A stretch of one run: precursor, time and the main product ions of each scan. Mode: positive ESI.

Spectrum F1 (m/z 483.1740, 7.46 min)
111.047 24
111.054 59
117.097 33
135.118 28
155.032 29
157.051 28
207.067 38
215.090 41
219.065 25
219.093 26
225.074 22
230.150 40
238.140 31
247.062 31
278.127 26
288.117 26
305.096 58
306.111 24
311.077 34
319.183 22
319.775 26
355.090 24
357.251 54
367.100 21
367.147 21
367.169 31
368.126 26
384.257 31
401.271 47
425.167 100
425.322 26
426.154 29
442.213 24
442.285 46
466.221 22
466.365 25

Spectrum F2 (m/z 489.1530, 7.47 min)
149.025 58
189.054 10
207.066 100
208.068 4
265.103 7
265.115 10
297.043 20
349.122 10
355.084 41
356.079 4
356.098 5
413.121 16

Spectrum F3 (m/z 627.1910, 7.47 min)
140.067 32
149.022 42
157.044 39
157.053 76
173.140 14
189.054 19
207.061 34
207.072 100
215.081 20
215.092 98
239.123 16
247.102 77
248.091 15
265.107 64
277.069 16
337.084 15
355.083 24
381.183 14
382.235 17
387.204 21
395.103 14
403.184 14
412.148 13
413.125 30
453.166 21
489.174 16
499.189 15
511.165 14
527.252 18
541.170 41
542.168 14
555.304 19
570.192 17
574.801 26
584.299 13
609.350 17

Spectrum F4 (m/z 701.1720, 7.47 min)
103.083 1
133.088 1
166.096 2
245.093 2
251.044 1
297.142 1
322.172 2
358.201 2
373.139 2
385.071 2
411.036 2
426.196 1
469.083 21
470.079 3
470.107 2
471.180 2
472.192 1
485.376 1
492.424 1
494.336 1
501.256 1
514.713 1
527.131 3
579.268 2
602.211 2
625.133 2
626.130 3
627.145 2
655.171 2
670.944 1
673.325 2
673.847 1
682.414 1
683.309 2
684.343 1
701.182 100

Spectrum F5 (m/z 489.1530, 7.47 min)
59.047 6
119.095 4
145.063 5
149.024 77
150.026 9
189.058 17
189.133 9
201.135 5
207.065 100
221.090 4
247.097 4
265.103 28
265.118 14
273.086 4
297.040 38
349.105 12
349.119 19
355.083 77
356.072 9
356.085 16
367.116 6
387.287 4
407.168 5
413.120 23
413.142 10
414.111 4
414.128 8
431.156 5
431.185 6
445.048 4
454.155 5
454.335 5

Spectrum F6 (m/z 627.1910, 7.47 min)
89.059 20
140.068 36
149.028 62
157.048 84
171.042 40
189.059 37
207.062 61
207.081 53
215.089 67
215.099 66
220.143 20
247.092 26
248.100 21
265.101 48
265.112 96
268.076 48
335.123 51
355.079 22
363.124 23
380.232 49
395.118 22
413.110 23
416.201 36
421.148 23
427.173 23
453.167 46
454.164 32
510.844 27
521.302 100
541.168 21
554.100 21
569.155 75
570.187 23
581.221 22
609.108 29
611.390 21

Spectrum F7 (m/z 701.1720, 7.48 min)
185.134 7
210.131 14
227.071 12
265.111 16
285.169 8
293.213 7
353.147 14
357.203 7
370.222 15
441.101 14
453.132 12
469.081 100
470.086 17
472.167 7
477.154 11
477.180 9
480.290 11
490.329 16
521.270 12
526.306 8
532.310 13
554.278 7
570.328 8
580.260 8
591.729 8
597.035 7
609.186 8
613.456 12
625.136 8
655.125 10
655.246 9
657.318 10
658.207 8
664.839 8
675.341 8
693.220 9

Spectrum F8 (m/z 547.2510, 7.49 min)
81.072 45
105.069 36
106.076 45
149.022 96
166.056 38
183.068 31
184.175 35
196.053 31
198.090 31
203.095 45
203.144 33
207.065 100
211.106 55
261.126 41
265.112 48
268.126 49
279.129 39
294.151 63
303.142 58
303.154 88
309.191 51
344.652 67
348.201 31
355.089 34
374.707 38
384.221 37
389.267 35
413.127 36
421.122 53
424.947 31
431.192 43
449.208 60
466.268 33
472.031 73
497.269 48
519.280 62

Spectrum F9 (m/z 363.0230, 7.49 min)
149.024 100
149.131 6
184.213 5
189.055 14
207.068 13
207.099 6
275.201 30
276.172 6
302.247 6
317.205 6
321.201 5
345.202 12

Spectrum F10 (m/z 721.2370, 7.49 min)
89.062 1
207.063 1
207.073 1
229.060 1
251.134 1
265.098 1
265.115 1
305.186 1
342.044 1
363.226 1
388.136 1
406.088 1
413.324 1
429.133 1
439.261 1
443.287 1
445.049 1
502.274 1
554.226 1
554.473 1
566.294 1
623.306 1
625.668 1
633.199 1
633.911 1
651.039 1
660.186 1
663.093 1
674.215 1
678.305 3
691.042 1
703.369 1
704.226 1
704.274 1
705.158 1
721.248 100

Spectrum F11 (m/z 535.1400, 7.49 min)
163.116 13
189.071 14
207.071 15
209.087 12
229.045 39
238.160 12
239.048 16
245.124 15
249.088 18
265.108 100
266.121 31
271.065 15
280.158 11
290.127 19
293.191 11
311.095 15
333.101 28
339.115 12
342.207 18
349.119 12
382.185 11
395.213 14
399.183 15
412.824 13
431.101 26
435.134 13
453.348 18
472.277 13
489.160 11
493.213 13
495.104 16
495.286 12
517.234 18
517.286 13

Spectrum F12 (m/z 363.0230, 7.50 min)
99.081 8
106.062 5
121.032 4
133.106 9
135.113 4
139.113 5
148.119 7
149.024 100
149.063 5
150.022 6
160.007 5
167.031 5
177.027 9
181.118 5
182.993 5
189.057 25
189.069 10
190.051 4
191.146 5
207.066 23
222.976 4
253.117 4
264.063 5
268.184 4
275.203 7
282.228 5
289.156 4
299.212 10
301.221 17
305.175 5
315.114 4
317.199 6
318.129 4
319.066 5
334.205 10
345.206 19

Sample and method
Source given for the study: cover crops
Preparation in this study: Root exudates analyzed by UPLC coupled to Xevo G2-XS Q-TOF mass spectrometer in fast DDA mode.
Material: root exudate
Title: CoverCrop RootExudates LCMS/MS DDA
Repository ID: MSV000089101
